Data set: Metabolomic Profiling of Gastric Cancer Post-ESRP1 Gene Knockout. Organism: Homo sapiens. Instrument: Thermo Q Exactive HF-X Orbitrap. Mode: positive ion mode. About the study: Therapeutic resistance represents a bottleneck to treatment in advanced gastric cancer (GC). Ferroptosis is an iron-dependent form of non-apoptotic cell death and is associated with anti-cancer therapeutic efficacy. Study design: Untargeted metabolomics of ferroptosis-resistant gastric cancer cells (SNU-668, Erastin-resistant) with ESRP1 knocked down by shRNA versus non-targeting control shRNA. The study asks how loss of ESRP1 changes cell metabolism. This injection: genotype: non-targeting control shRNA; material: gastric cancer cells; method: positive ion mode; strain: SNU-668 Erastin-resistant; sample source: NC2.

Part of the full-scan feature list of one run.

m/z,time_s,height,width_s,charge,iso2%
332.094,30,4.6e6,2,-,-
265.111,30,4.4e6,3,-,-
114.066,30,4.2e6,2,-,-
489.113,30,2.5e6,2,-,-
533.078,30,2.5e6,2,-,-
177.087,30,2.0e6,4,-,-
690.007,30,1.4e6,2,-,-
354.076,30,1.1e6,3,-,-
199.069,30,9.0e5,2,-,-
284.085,30,8.3e5,3,-,-
115.037,30,6.8e6,4,-,-
154.026,30,6.6e6,3,-,-
160.034,30,4.7e6,2,-,-
144.126,30,4.4e6,2,-,-
173.042,30,4.0e6,3,-,-
170.032,30,3.7e6,2,-,-
488.257,30,3.4e6,3,-,-
260.171,30,3.3e6,2,-,-
431.235,30,3.2e6,2,-,-
244.632,30,2.6e6,2,-,-
154.059,30,2.2e6,1,-,-
117.068,30,1.8e6,2,-,-
235.092,30,1.4e6,2,-,-
158.129,30,1.4e6,3,-,-
189.016,30,1.4e6,3,-,-
105.004,30,1.4e6,3,-,-
374.214,30,1.1e6,4,-,-
185.128,30,8.5e5,2,-,-
317.192,31,3.2e6,3,-,-
260.053,31,3.2e6,2,-,-
384.980,31,2.8e6,2,-,-
244.079,31,2.7e6,3,-,-
370.051,31,2.7e6,4,-,-
351.068,31,2.7e6,2,-,-
369.006,31,2.2e6,3,-,-
205.082,31,1.9e6,2,-,-
288.228,31,1.8e6,2,-,-
225.131,31,1.8e6,2,-,-
664.116,31,1.7e6,3,-,-
686.096,31,1.5e6,2,-,-
335.094,31,1.5e6,2,-,-
242.115,31,1.4e6,2,-,-
402.020,31,1.4e6,5,-,-
369.249,31,1.3e6,2,-,-
362.014,31,1.3e6,3,-,-
161.092,31,1.2e6,2,-,-
217.165,31,1.1e6,3,-,-
324.058,31,1.1e6,3,-,-
383.996,31,9.9e5,2,-,-
568.183,31,8.7e5,2,-,-
160.133,31,1.2e7,2,1,-
224.128,31,4.4e6,2,-,-
173.092,31,3.7e6,2,-,-
348.069,31,3.7e6,3,-,-
347.024,31,2.7e6,2,-,-
386.046,31,2.4e6,2,-,-
187.107,31,1.7e6,6,-,-
386.025,31,1.6e6,4,-,-
136.074,31,1.5e6,4,-,-
282.119,31,1.4e6,2,-,-
272.171,31,1.3e6,3,-,-
230.113,31,1.3e6,2,-,-
424.002,31,1.1e6,2,-,-
245.113,31,9.7e5,4,-,-
392.033,31,9.7e5,2,-,-
263.087,31,8.8e5,2,-,-
230.186,32,7.1e6,3,-,-
368.029,32,2.8e6,6,-,-
390.010,32,1.8e6,6,-,-
104.113,32,1.7e6,6,-,-
232.896,32,1.1e6,3,-,-
283.032,32,1.1e6,6,-,-
217.068,32,9.6e5,5,-,-
158.117,32,8.9e5,6,-,-
158.964,32,8.7e5,2,-,-
408.028,32,8.7e5,4,-,-
112.896,32,1.4e7,5,-,-
162.050,32,2.5e6,3,-,-
194.117,32,1.7e6,2,-,-
222.888,32,1.3e6,2,-,-
178.992,32,1.2e6,6,-,-
91.059,32,1.2e6,4,-,-
314.791,32,1.0e6,3,-,-
291.069,32,1.3e7,6,1,-
140.068,32,4.9e6,6,-,-
374.036,32,1.7e6,5,-,-
226.045,32,1.5e6,4,-,-
160.920,32,1.3e6,11,-,-
178.024,32,1.2e6,3,-,-
358.820,32,1.1e6,2,-,-
405.983,32,9.0e5,6,-,-
181.009,33,3.0e6,5,-,-
196.983,33,2.3e6,4,-,-
294.854,33,2.2e6,6,-,-
176.894,33,1.3e6,11,-,-
201.964,33,1.3e6,5,-,-
175.998,33,1.2e6,5,-,-
297.967,33,9.8e5,4,-,-
313.940,33,9.7e5,8,-,-
274.839,33,9.6e5,4,-,-
84.045,33,9.4e6,4,-,-
326.013,33,8.8e6,4,-,-
164.008,33,2.4e6,10,-,-
398.839,33,1.7e6,5,-,-
185.990,33,1.4e6,7,-,-
242.019,33,1.3e6,3,-,-
445.971,33,1.3e6,3,-,-
194.022,33,1.3e6,3,-,-
366.040,33,1.2e6,4,-,-
310.175,33,1.1e6,6,-,-
194.966,33,1.1e6,7,-,-
104.115,33,9.3e5,19,-,-
121.122,34,1.3e7,7,-,-
134.045,34,1.3e7,4,-,-
80.050,34,9.6e6,7,-,-
135.003,34,8.6e6,6,-,-
86.097,34,8.4e6,2,-,-
76.040,34,6.0e6,5,-,-
278.880,34,5.4e6,5,-,-
150.977,34,4.5e6,8,-,-
204.063,34,4.4e6,5,-,-
262.906,34,3.6e6,4,-,-
218.138,34,2.5e6,4,-,-
220.037,34,2.4e6,5,-,-
121.065,34,2.1e6,7,-,-
152.032,34,1.5e6,7,-,-
166.951,34,1.4e6,5,-,-
329.003,34,1.2e6,6,-,-
311.982,34,1.1e6,7,-,-
312.957,34,1.1e6,6,-,-
229.154,34,1.0e6,5,-,-
179.982,34,9.5e5,10,-,-
220.019,34,9.2e5,5,-,-
219.134,34,8.1e5,7,-,-
123.044,34,6.8e6,3,-,-
104.053,34,6.4e6,2,-,-
74.061,34,5.0e6,9,-,-
134.027,34,4.7e6,4,-,-
119.049,34,3.4e6,5,-,-
304.032,34,2.4e6,4,-,-
360.032,34,1.8e6,5,-,-
271.074,34,1.7e6,3,-,-
461.946,34,1.7e6,4,-,-
162.076,34,1.5e6,7,-,-
241.154,34,1.5e6,5,-,-
87.056,34,1.4e6,4,-,-
88.022,34,1.4e6,3,-,-
116.093,34,1.4e6,4,-,-
382.864,34,1.3e6,3,-,-
160.025,34,1.2e6,4,-,-
318.119,34,1.2e6,6,-,-
216.063,34,1.2e6,3,-,-
387.017,34,1.1e6,3,-,-
414.812,34,1.1e6,4,-,-
427.107,34,1.0e6,4,-,-
76.022,34,1.0e6,4,-,-
263.087,34,8.1e5,6,-,-
114.055,34,8.0e5,7,-,-
136.076,35,1.4e7,4,1,-
165.054,35,1.2e7,5,1,-
330.072,35,1.0e7,6,1,-
346.047,35,6.0e6,6,-,-
198.037,35,4.3e6,5,-,-
147.044,35,3.2e6,5,-,-
344.058,35,3.1e6,5,-,-
352.054,35,2.7e6,6,-,-
254.124,35,2.6e6,3,-,-
269.087,35,2.6e6,4,-,-
88.040,35,2.4e6,5,-,-
142.026,35,2.2e6,4,-,-
313.029,35,1.7e6,4,-,-
116.034,35,1.2e6,7,-,-
213.123,35,1.2e6,6,-,-
189.123,35,1.2e6,6,-,-
110.035,35,1.1e6,5,-,-
270.144,35,8.2e5,5,-,-
303.055,35,8.0e5,8,-,-
148.042,35,4.3e6,4,-,-
252.109,35,1.8e6,5,-,-
151.058,35,1.1e6,5,-,-
214.011,35,1.1e6,5,-,-
489.113,35,1.0e6,7,-,-
74.024,35,9.3e5,5,-,-
86.097,36,9.7e6,2,-,-
295.066,36,4.2e6,5,-,-
311.039,36,3.5e6,3,-,-
135.027,36,2.0e6,4,-,-
82.538,36,1.8e6,6,-,-
668.025,36,1.3e6,5,-,-
161.029,36,1.2e6,8,-,-
207.985,36,8.1e5,6,-,-
82.066,36,7.0e6,10,-,-
690.006,36,9.6e5,2,-,-
142.035,37,2.6e6,5,-,-
652.052,37,1.3e6,7,-,-
214.092,37,1.0e6,3,-,-
101.009,37,8.1e5,7,-,-
105.003,37,2.9e6,2,-,-
105.073,37,2.7e6,8,-,-
71.050,37,1.0e6,5,-,-
